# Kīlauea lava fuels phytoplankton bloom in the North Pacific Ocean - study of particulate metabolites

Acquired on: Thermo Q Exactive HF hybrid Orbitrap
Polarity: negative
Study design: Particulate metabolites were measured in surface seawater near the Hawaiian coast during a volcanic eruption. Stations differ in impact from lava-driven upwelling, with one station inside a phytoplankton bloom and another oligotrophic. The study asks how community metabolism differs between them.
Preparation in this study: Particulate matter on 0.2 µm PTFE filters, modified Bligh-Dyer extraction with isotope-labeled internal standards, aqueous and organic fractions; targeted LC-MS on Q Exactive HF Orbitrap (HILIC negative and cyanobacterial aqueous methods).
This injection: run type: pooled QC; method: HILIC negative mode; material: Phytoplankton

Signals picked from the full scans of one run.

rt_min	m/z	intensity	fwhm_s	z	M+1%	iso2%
15.08	83.0239	2.9e5	5	-	-	-
15.08	237.1247	1.5e5	22	-	-	-
15.10	276.8428	1.4e5	14	-	-	-
15.12	434.8149	2.2e5	19	-	-	-
15.12	60.9475	1.9e5	19	-	-	-
15.12	533.7697	9.3e4	10	-	-	-
15.12	103.9979	9.0e4	19	-	-	-
15.13	112.9846	1.5e5	20	-	-	-
15.13	570.7284	7.8e4	5	-	-	-
15.16	214.0803	2.7e5	62	-	-	-
15.16	60.9571	1.7e5	11	-	-	-
15.16	214.8325	1.4e5	12	-	-	-
15.16	284.2683	1.2e5	96	-	-	-
15.16	453.7791	8.9e4	16	-	-	-
15.16	152.0347	7.6e4	14	-	-	-
15.18	348.8701	3.2e5	37	-	-	-
15.18	450.7790	2.0e5	23	-	-	-
15.18	179.8822	1.6e5	18	-	-	-
15.20	233.1547	9.3e4	8	-	-	-
15.20	521.7413	7.1e4	9	-	-	-
15.21	149.0084	2.5e5	31	-	-	-
15.21	325.8498	1.1e5	7	-	-	-
15.21	199.1700	8.9e4	5	-	-	-
15.23	342.8255	9.0e4	11	-	-	-
15.23	394.8066	8.7e4	16	-	-	-
15.24	284.8546	1.4e5	12	-	-	-
15.24	107.9332	1.0e5	6	-	-	-
15.24	254.8568	7.1e4	7	-	-	-
15.26	434.8008	1.2e5	23	-	-	-
15.28	61.0270	2.1e5	48	-	-	-
15.28	334.8369	1.7e5	20	-	-	-
15.28	560.8767	1.1e5	20	-	-	-
15.29	334.3389	9.2e4	7	-	-	-
15.31	210.9722	1.5e5	18	-	-	-
15.31	295.8392	1.3e5	9	-	-	-
15.31	466.7573	7.3e4	12	-	-	-
15.33	132.8670	6.6e4	11	-	-	-
15.34	333.8386	2.1e5	26	-	-	-
15.34	61.0091	1.1e5	22	-	-	-
15.34	462.7671	8.4e4	14	-	-	-
15.34	463.7615	6.3e4	10	-	-	-
15.36	352.8121	2.7e5	23	-	-	-
15.36	235.8706	9.4e4	22	-	-	-
15.37	256.8773	1.2e5	39	-	-	-
15.37	288.9502	1.1e5	8	-	-	-
15.37	98.9658	9.8e4	23	-	-	-
15.37	368.7897	8.8e4	9	-	-	-
15.37	314.9471	6.6e4	9	-	-	-
15.39	303.8278	1.1e5	15	-	-	-
15.39	63.9996	7.9e4	7	-	-	-
15.40	95.9791	9.1e4	20	-	-	-
15.42	218.9443	9.3e4	18	-	-	-
15.44	341.8269	2.0e5	7	-	-	-
15.44	179.8822	5.8e4	8	-	-	-
15.45	61.0031	1.6e5	12	-	-	-
15.45	111.0190	6.1e4	12	-	-	-
15.47	78.9177	2.3e5	98	-	-	-
15.47	91.0210	2.2e5	118	-	-	-
15.47	288.8325	1.1e5	23	-	-	-
15.47	227.7545	1.1e5	6	-	-	-
15.47	60.9747	1.1e5	7	-	-	-
15.47	176.9325	9.2e4	25	-	-	-
15.49	252.9151	1.8e5	22	-	-	-
15.49	243.8595	1.4e5	22	-	-	-
15.49	292.8435	1.4e5	27	-	-	-
15.49	218.8938	8.2e4	21	-	-	-
15.49	285.8528	5.4e4	8	-	-	-
15.50	60.9670	2.8e5	12	-	-	-
15.50	315.8660	8.6e4	4	-	-	-
15.50	238.8789	8.0e4	16	-	-	-
15.50	352.8242	7.9e4	8	-	-	-
15.52	272.8551	2.0e5	34	-	-	-
15.52	336.8345	1.4e5	34	-	-	-
15.52	184.0070	7.9e4	9	-	-	-
15.52	117.0397	5.0e4	5	-	-	-
15.53	171.1385	1.1e5	38	-	-	-
15.53	98.0237	8.8e4	24	-	-	-
15.56	60.9573	1.7e5	17	-	-	-
15.56	317.8286	1.4e5	14	-	-	-
15.56	227.7574	1.2e5	8	-	-	-
15.56	152.0346	7.8e4	43	-	-	-
15.56	151.0393	6.7e4	10	-	-	-
15.58	318.8273	1.3e5	16	-	-	-
15.58	94.9631	6.8e4	12	-	-	-
15.60	314.8296	1.2e5	13	-	-	-
15.60	254.8568	8.5e4	17	-	-	-
15.61	320.8281	2.3e5	11	-	-	-
15.61	316.8275	1.0e5	9	-	-	-
15.61	195.9915	5.2e4	6	-	-	-
15.63	319.8290	8.7e4	10	-	-	-
15.63	211.2819	7.7e4	6	-	-	-
15.64	133.0174	7.3e4	35	-	-	-
15.66	107.9332	7.4e4	13	-	-	-
15.69	61.0040	9.4e4	7	-	-	-
15.69	60.9793	8.5e4	11	-	-	-
15.69	250.1453	5.7e4	8	-	-	-
15.69	129.0548	5.4e4	6	-	-	-
15.71	227.7553	1.3e5	46	-	-	-
15.73	91.0290	2.2e5	8	-	-	-
15.73	226.8856	1.3e5	63	-	-	-
15.74	272.8839	1.5e5	29	-	-	-
15.76	143.9148	2.1e5	77	-	-	-
15.76	176.9321	1.2e5	44	-	-	-
15.76	192.9104	1.2e5	56	-	-	-
15.76	92.9588	4.9e4	8	-	-	-
15.77	195.9055	2.4e5	78	-	-	-
15.77	60.9743	1.2e5	8	-	-	-
15.79	171.1384	8.9e4	7	-	-	-
15.79	61.0368	8.2e4	12	-	-	-
15.79	156.9957	7.7e4	10	-	-	-
15.79	84.0080	6.3e4	10	-	-	-
15.81	136.8909	1.3e5	49	-	-	-
15.81	196.9031	6.3e4	27	-	-	-
15.82	210.9081	2.7e5	61	-	-	-
15.84	132.9834	2.0e5	22	-	-	-
15.84	164.8949	1.6e5	20	-	-	-
15.84	141.0007	1.4e5	69	-	-	-
15.84	89.0233	9.0e4	45	-	-	-
15.84	140.9647	8.7e4	9	-	-	-
15.86	61.0200	9.0e4	6	-	-	-
15.86	235.8714	6.6e4	7	-	-	-
15.86	196.9278	6.0e4	8	-	-	-
15.88	158.8925	1.9e5	11	-	-	-
15.88	60.9475	1.9e5	25	-	-	-
15.88	161.8934	1.8e5	15	-	-	-
15.88	61.0359	1.5e5	19	-	-	-
15.88	61.0092	9.5e4	28	-	-	-
15.88	164.9345	7.5e4	13	-	-	-
15.89	156.8942	2.2e5	22	-	-	-
15.89	228.0703	5.5e4	9	-	-	-
15.89	312.8479	5.3e4	8	-	-	-
15.91	60.9672	3.0e5	14	-	-	-
15.91	61.0270	2.3e5	46	-	-	-
15.92	160.8921	2.8e5	20	-	-	-
15.92	159.8932	2.6e5	17	-	-	-
15.94	87.0076	8.7e4	21	-	-	-
15.96	199.1700	9.4e4	50	-	-	-
15.99	114.9330	2.3e5	37	-	-	-
16.00	316.8908	1.3e5	60	-	-	-
16.00	308.8917	6.5e4	10	-	-	-
16.02	60.9755	1.4e5	30	-	-	-
16.02	174.9406	1.1e5	16	-	-	-
16.02	85.0283	8.6e4	19	-	-	-
16.04	129.0546	5.3e4	8	-	-	-
16.05	134.8938	2.6e5	38	-	-	-
16.05	214.0804	2.4e5	49	-	-	-
16.07	210.0593	2.0e5	13	-	-	-
16.07	233.1546	6.6e4	9	-	-	-
16.07	238.8778	5.7e4	13	-	-	-
16.08	158.0076	1.7e5	33	-	-	-
16.10	60.9735	9.5e4	32	-	-	-
16.10	98.0237	8.5e4	44	-	-	-
16.12	125.8992	2.4e5	30	-	-	-
16.12	216.8535	9.3e4	50	-	-	-
16.13	94.9631	1.2e5	50	-	-	-
16.15	211.2818	7.0e4	37	-	-	-
16.17	109.0397	2.4e5	8	-	-	-
16.17	61.0094	1.3e5	30	-	-	-
16.18	61.0359	1.5e5	24	-	-	-
16.18	252.9214	8.4e4	25	-	-	-
16.20	95.9791	9.7e4	105	-	-	-
16.20	61.0105	9.1e4	9	-	-	-
16.20	152.0346	8.8e4	18	-	-	-
16.20	212.8727	5.4e4	21	-	-	-
16.21	107.9331	1.2e5	10	-	-	-
16.21	134.9809	9.8e4	41	-	-	-
16.21	283.6298	8.6e4	208	-	-	-
16.21	88.0029	6.1e4	7	-	-	-
16.23	60.9568	2.1e5	35	-	-	-
16.23	308.8918	8.9e4	18	-	-	-
16.23	276.8803	5.7e4	6	-	-	-
16.25	135.9442	2.6e5	14	-	-	-
16.25	348.8705	8.1e4	7	-	-	-
16.26	85.0284	6.3e4	13	-	-	-
16.28	192.9719	6.1e4	9	-	-	-
16.31	132.0558	2.0e5	13	-	-	-
16.31	91.0290	1.5e5	14	-	-	-
16.31	92.0495	1.3e5	62	-	-	-
16.32	268.8991	1.5e5	47	-	-	-
16.34	284.8771	1.3e5	40	-	-	-
16.34	103.0391	8.0e4	19	-	-	-
16.36	129.0549	5.1e4	7	-	-	-
16.39	60.9475	1.6e5	5	-	-	-
16.40	60.9587	1.4e5	21	-	-	-
16.42	194.9305	1.7e5	46	-	-	-
16.44	233.1547	8.1e4	24	-	-	-
16.47	85.0284	7.9e4	12	-	-	-
16.48	63.9996	9.1e4	10	-	-	-
16.48	127.8963	7.0e4	20	-	-	-
16.50	171.1384	9.3e4	59	-	-	-
16.50	61.0102	9.2e4	7	-	-	-
16.50	133.0174	5.5e4	6	-	-	-
16.52	60.9745	1.1e5	13	-	-	-
16.53	132.0558	2.3e5	6	-	-	-
16.55	118.9259	1.5e5	70	-	-	-
16.55	242.8732	6.8e4	16	-	-	-
16.55	148.1124	6.1e4	8	-	-	-
16.56	107.0492	1.0e5	41	-	-	-
16.56	258.8831	8.9e4	11	-	-	-
16.56	165.0187	8.2e4	6	-	-	-
16.60	221.8986	6.7e4	10	-	-	-
16.60	191.9754	6.1e4	10	-	-	-
16.63	87.0076	7.5e4	13	-	-	-
16.63	192.9719	5.8e4	8	-	-	-
16.63	184.0070	5.7e4	6	-	-	-
16.66	236.8706	6.4e4	8	-	-	-
16.69	306.9000	8.1e4	10	-	-	-
16.69	61.0092	7.5e4	7	-	-	-
16.71	60.9763	9.1e4	5	-	-	-
16.71	61.0214	7.6e4	13	-	-	-
16.72	172.9574	7.7e4	5	-	-	-
16.72	133.0174	7.6e4	29	-	-	-
16.76	172.9763	9.0e4	29	-	-	-
16.77	61.0091	1.1e5	29	-	-	-
16.77	250.9248	6.1e4	16	-	-	-
16.80	61.0023	1.8e5	10	-	-	-
16.84	192.9719	8.9e4	66	-	-	-
16.85	165.0187	8.6e4	13	-	-	-
16.87	227.7604	1.2e5	5	-	-	-
16.88	214.8327	8.7e4	17	-	-	-
16.90	139.9372	4.8e4	4	-	-	-
16.91	227.7572	1.4e5	40	-	-	-
16.91	103.0390	6.4e4	13	-	-	-
16.93	60.9474	1.3e5	5	-	-	-
16.93	117.0911	5.9e4	8	-	-	-
16.95	83.0239	3.1e5	4	-	-	-
16.95	109.0397	2.8e5	5	-	-	-
16.95	107.0352	2.7e5	5	-	-	-
16.95	109.9410	1.6e5	78	-	-	-
16.95	127.8963	8.8e4	48	-	-	-
16.95	223.9307	6.5e4	10	-	-	-
16.95	239.8712	6.2e4	20	-	-	-
16.96	61.0271	2.2e5	38	-	-	-
16.96	214.0816	2.2e5	11	-	-	-
16.96	346.8723	2.1e5	11	-	-	-
16.96	560.8771	9.5e4	7	-	-	-
16.98	210.0593	1.8e5	26	-	-	-
16.98	89.0233	6.4e4	15	-	-	-
16.99	283.6375	9.8e4	387	-	-	-
16.99	224.8775	7.8e4	8	-	-	-
17.01	348.8703	1.4e5	18	-	-	-
17.01	98.9548	7.3e4	8	-	-	-
17.01	151.0393	7.1e4	20	-	-	-
17.03	60.9666	2.3e5	7	-	-	-
17.03	186.9329	1.4e5	32	-	-	-
17.03	236.8708	7.9e4	9	-	-	-
17.04	61.0047	1.3e5	33	-	-	-
17.06	214.0804	2.7e5	87	-	-	-
17.06	60.9740	1.2e5	28	-	-	-
17.06	200.9118	7.8e4	9	-	-	-
17.06	228.0704	7.0e4	10	-	-	-
17.07	61.0092	1.0e5	23	-	-	-
17.09	60.9773	1.2e5	38	-	-	-
17.09	237.9046	8.4e4	11	-	-	-
17.09	211.2819	7.8e4	8	-	-	-
17.09	160.9786	7.5e4	20	-	-	-
17.09	210.9082	5.4e4	4	-	-	-
17.11	279.8897	8.9e4	40	-	-	-
17.12	93.0335	3.1e5	28	-	-	-
17.12	238.9075	7.7e4	8	-	-	-
17.12	96.9764	6.3e4	9	-	-	-
17.14	141.0007	1.8e5	47	-	-	-
17.14	280.9058	9.9e4	17	-	-	-
17.14	253.9030	7.9e4	24	-	-	-
17.15	224.9272	8.6e4	9	-	-	-
17.15	191.9753	6.5e4	12	-	-	-
17.17	134.8936	2.5e5	5	-	-	-
17.17	61.0269	2.1e5	9	-	-	-
17.17	152.0345	9.6e4	55	-	-	-
17.17	233.1547	8.4e4	32	-	-	-
17.19	118.9259	2.3e5	11	-	-	-
17.19	61.0201	1.0e5	12	-	-	-
17.19	342.8529	8.6e4	8	-	-	-
17.19	60.9630	8.0e4	11	-	-	-
17.20	195.9055	2.0e5	17	-	-	-
17.20	316.8908	1.1e5	17	-	-	-
17.20	195.9191	7.1e4	12	-	-	-
17.22	134.8938	2.8e5	7	-	-	-
17.22	216.8536	1.2e5	14	-	-	-
17.22	136.8908	1.1e5	13	-	-	-
17.22	284.2683	8.9e4	26	-	-	-
17.22	206.1629	8.7e4	9	-	-	-
17.22	98.9549	6.3e4	11	-	-	-
17.22	100.9249	5.9e4	7	-	-	-
17.23	60.9662	2.8e5	10	-	-	-
17.23	61.1145	2.3e5	5	-	-	-
17.25	165.0188	1.4e5	14	-	-	-
17.25	210.9081	8.8e4	23	-	-	-
17.25	223.9308	7.2e4	9	-	-	-
17.27	209.0090	1.8e5	11	-	-	-
17.27	272.8837	1.1e5	15	-	-	-
17.27	166.0504	6.7e4	12	-	-	-
17.27	118.9317	5.9e4	9	-	-	-
17.28	143.9148	1.8e5	22	-	-	-
17.28	60.9474	1.8e5	17	-	-	-
17.28	171.1385	1.3e5	19	-	-	-
17.28	192.9109	9.7e4	13	-	-	-
17.30	107.0352	2.0e5	5	-	-	-
17.30	237.9046	1.4e5	9	-	-	-
17.30	61.0072	1.2e5	19	-	-	-
17.30	214.9335	1.0e5	73	-	-	-
17.30	133.0174	5.5e4	9	-	-	-
17.33	237.8714	7.4e4	23	-	-	-
17.34	187.9303	9.7e4	18	-	-	-
17.34	211.2818	7.4e4	7	-	-	-
17.36	76.9902	3.1e5	195	-	-	-
17.36	160.9787	6.5e4	14	-	-	-
17.38	60.9668	2.5e5	13	-	-	-
17.38	268.8991	6.9e4	10	-	-	-
17.38	135.0443	5.8e4	16	-	-	-
17.39	112.9846	1.4e5	15	-	-	-
17.41	212.8724	5.1e4	9	-	-	-
17.44	150.9586	1.3e5	38	-	-	-
17.44	256.9468	6.9e4	9	-	-	-
17.45	190.9745	2.1e5	161	-	-	-
17.45	132.0558	1.5e5	8	-	-	-
17.45	227.7586	1.3e5	60	-	-	-
17.45	291.8693	1.2e5	6	-	-	-
17.45	269.9022	6.9e4	7	-	-	-
17.47	145.0511	5.7e4	10	-	-	-
17.49	145.0975	8.2e4	9	-	-	-
17.49	238.9078	8.2e4	12	-	-	-
17.50	60.9672	2.9e5	10	-	-	-
17.50	234.9474	8.8e4	18	-	-	-
17.50	85.0284	7.9e4	8	-	-	-
17.50	172.9575	6.0e4	10	-	-	-
17.53	60.9745	1.0e5	9	-	-	-
17.57	237.9046	9.6e4	28	-	-	-
17.57	107.0492	9.5e4	42	-	-	-
17.57	129.0548	6.1e4	28	-	-	-
17.58	93.0334	2.7e5	9	-	-	-
17.58	60.9570	1.9e5	5	-	-	-
17.58	171.1385	9.4e4	14	-	-	-
17.58	224.9273	6.6e4	8	-	-	-
17.60	61.0095	1.1e5	29	-	-	-
17.60	284.2680	8.5e4	14	-	-	-
17.61	83.0239	2.9e5	10	-	-	-
17.61	91.0290	1.6e5	8	-	-	-
17.61	334.8641	8.9e4	6	-	-	-
17.61	166.0502	6.4e4	6	-	-	-
17.63	61.0269	2.0e5	26	-	-	-
17.63	112.9362	1.8e5	12	-	-	-
17.63	132.0558	1.3e5	10	-	-	-
17.63	279.8898	1.1e5	13	-	-	-
17.66	152.9168	9.7e4	33	-	-	-
17.66	61.0200	9.3e4	10	-	-	-
17.66	89.0233	7.9e4	11	-	-	-
17.68	250.8943	9.9e4	10	-	-	-
17.69	127.8964	9.9e4	34	-	-	-
17.69	103.0390	7.8e4	10	-	-	-
17.69	210.9082	7.5e4	23	-	-	-
17.71	60.9475	1.7e5	15	-	-	-
17.71	94.9631	1.1e5	127	-	-	-
17.72	151.0393	8.9e4	10	-	-	-
17.74	306.9003	1.1e5	14	-	-	-
17.74	258.9115	7.6e4	7	-	-	-
17.76	60.9673	3.0e5	5	-	-	-
17.76	165.0188	7.9e4	28	-	-	-
17.79	107.0353	2.2e5	6	-	-	-
17.79	191.9753	7.8e4	33	-	-	-
17.80	241.8951	1.0e5	21	-	-	-
17.80	160.9786	7.8e4	12	-	-	-
17.82	264.9433	1.2e5	263	-	-	-
17.83	125.8991	2.4e5	33	-	-	-
17.83	250.9250	7.0e4	14	-	-	-
17.85	60.8708	1.8e5	9	-	-	-
17.85	203.9365	5.9e4	8	-	-	-
17.87	61.0270	2.4e5	19	-	-	-
17.87	195.9194	8.3e4	15	-	-	-
17.87	195.9056	6.8e4	5	-	-	-
17.87	212.8726	6.4e4	14	-	-	-
17.90	60.9770	1.0e5	18	-	-	-
17.93	214.8326	7.0e4	12	-	-	-
17.93	139.9372	6.4e4	8	-	-	-
17.95	95.9791	1.0e5	40	-	-	-
17.95	85.0284	9.5e4	30	-	-	-
17.95	133.0174	8.9e4	7	-	-	-
17.98	284.2683	9.6e4	15	-	-	-
17.98	258.8837	9.4e4	7	-	-	-
17.98	291.8693	9.3e4	27	-	-	-
17.99	60.9666	2.5e5	16	-	-	-
17.99	60.9735	1.0e5	30	-	-	-
17.99	152.0346	8.2e4	29	-	-	-
17.99	306.9002	7.0e4	8	-	-	-
18.02	117.0910	4.6e4	10	-	-	-
18.04	268.8987	8.3e4	8	-	-	-
18.06	149.0084	7.1e4	6	-	-	-
18.07	290.8664	8.7e4	9	-	-	-
18.09	227.7621	1.4e5	28	-	-	-
18.09	61.0093	1.3e5	20	-	-	-
18.09	60.9745	1.1e5	19	-	-	-
18.10	171.1384	9.5e4	20	-	-	-
18.10	152.0346	8.3e4	23	-	-	-
18.10	107.0492	7.2e4	6	-	-	-
18.10	233.1544	5.8e4	9	-	-	-
18.12	304.8869	9.0e4	16	-	-	-
18.12	306.9001	7.7e4	14	-	-	-
18.12	165.0187	6.9e4	11	-	-	-
18.13	210.0594	1.7e5	26	-	-	-
18.13	131.0816	7.0e4	9	-	-	-
